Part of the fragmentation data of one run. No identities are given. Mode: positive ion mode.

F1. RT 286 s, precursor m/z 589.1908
589.1882 (100), 203.0530 (25), 201.0364 (14), 230.0549 (8), 231.0618 (8), 185.0428 (7), 379.1139 (7), 113.0212 (5), 202.0613 (4), 409.1234 (3), 387.8973 (3), 418.7087 (3), 370.8281 (3), 70.8896 (2)

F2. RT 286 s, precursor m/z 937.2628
329.0656 (100), 331.0815 (99), 577.1196 (72), 479.1344 (46), 727.1785 (15), 509.1461 (14), 315.0507 (12), 330.0733 (8), 491.1350 (8), 179.0706 (6), 578.1249 (5), 781.5323 (4), 579.1389 (4), 775.1965 (4)

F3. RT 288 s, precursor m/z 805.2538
331.0810 (100), 497.1439 (64), 177.0548 (11), 565.0377 (4), 161.0603 (3), 276.9635 (3), 106.9168 (3), 329.1353 (3), 258.1870 (3)

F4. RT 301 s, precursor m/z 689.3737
689.3724 (100), 331.0811 (77), 527.1532 (29), 509.3086 (11), 675.2646 (8), 548.0081 (7), 264.2447 (6), 177.0543 (6)

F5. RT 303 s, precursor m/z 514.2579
496.2465 (100), 514.2565 (78), 271.2056 (53), 243.2106 (42), 342.2428 (27), 253.1951 (20), 360.2538 (20), 227.1788 (15), 173.1332 (6), 161.1324 (5), 299.2013 (4), 499.0569 (4), 187.1478 (4), 145.1018 (3)

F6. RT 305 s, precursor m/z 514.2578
496.2462 (100), 514.2571 (76), 271.2059 (46), 243.2108 (39), 342.2429 (28), 360.2531 (21), 253.1954 (19), 227.1791 (13), 173.1326 (6), 324.0943 (5), 161.1325 (4), 71.0500 (4), 187.1486 (4), 299.2008 (4)

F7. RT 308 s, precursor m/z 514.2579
496.2457 (100), 514.2569 (82), 271.2059 (55), 243.2114 (39), 342.2430 (27), 360.2526 (26), 253.1947 (18), 333.6658 (10), 227.1802 (9), 173.1324 (8), 187.1486 (8), 335.3657 (6), 390.7154 (6), 437.2233 (6)

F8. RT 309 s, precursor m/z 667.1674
505.1131 (100), 477.1178 (35), 487.1023 (8), 177.0549 (6), 630.8060 (5), 81.8911 (5), 82.8965 (4), 223.0470 (4), 236.1409 (4), 116.9876 (4)

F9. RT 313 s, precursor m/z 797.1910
549.1365 (100), 753.1971 (23), 797.1920 (22), 711.1867 (20), 353.0636 (12), 640.6526 (8), 222.9508 (6), 76.0882 (6), 84.0975 (5), 65.9606 (5), 56.9914 (5)

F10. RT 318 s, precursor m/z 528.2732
496.2464 (100), 528.2726 (74), 342.2430 (50), 374.2690 (32), 324.2318 (6), 332.0842 (4), 342.2014 (3), 374.3135 (3), 331.0836 (2)

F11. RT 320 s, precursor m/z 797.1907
549.1375 (100), 797.1888 (31), 353.0625 (24), 753.1964 (22), 711.1890 (17), 624.9589 (8), 464.6597 (7), 742.4232 (7), 454.0057 (7), 191.7823 (5), 108.9678 (5)

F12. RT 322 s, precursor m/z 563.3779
207.0992 (100), 177.0884 (85), 253.1404 (68), 223.1303 (57), 283.1512 (25), 193.1197 (14), 329.1929 (12), 333.6519 (10), 251.1256 (6), 209.1532 (5), 131.1053 (5), 91.9790 (5), 247.0905 (5), 82.9351 (5)

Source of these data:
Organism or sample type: Lolium multiflorum
Instrument: Orbitrap Fusion
Study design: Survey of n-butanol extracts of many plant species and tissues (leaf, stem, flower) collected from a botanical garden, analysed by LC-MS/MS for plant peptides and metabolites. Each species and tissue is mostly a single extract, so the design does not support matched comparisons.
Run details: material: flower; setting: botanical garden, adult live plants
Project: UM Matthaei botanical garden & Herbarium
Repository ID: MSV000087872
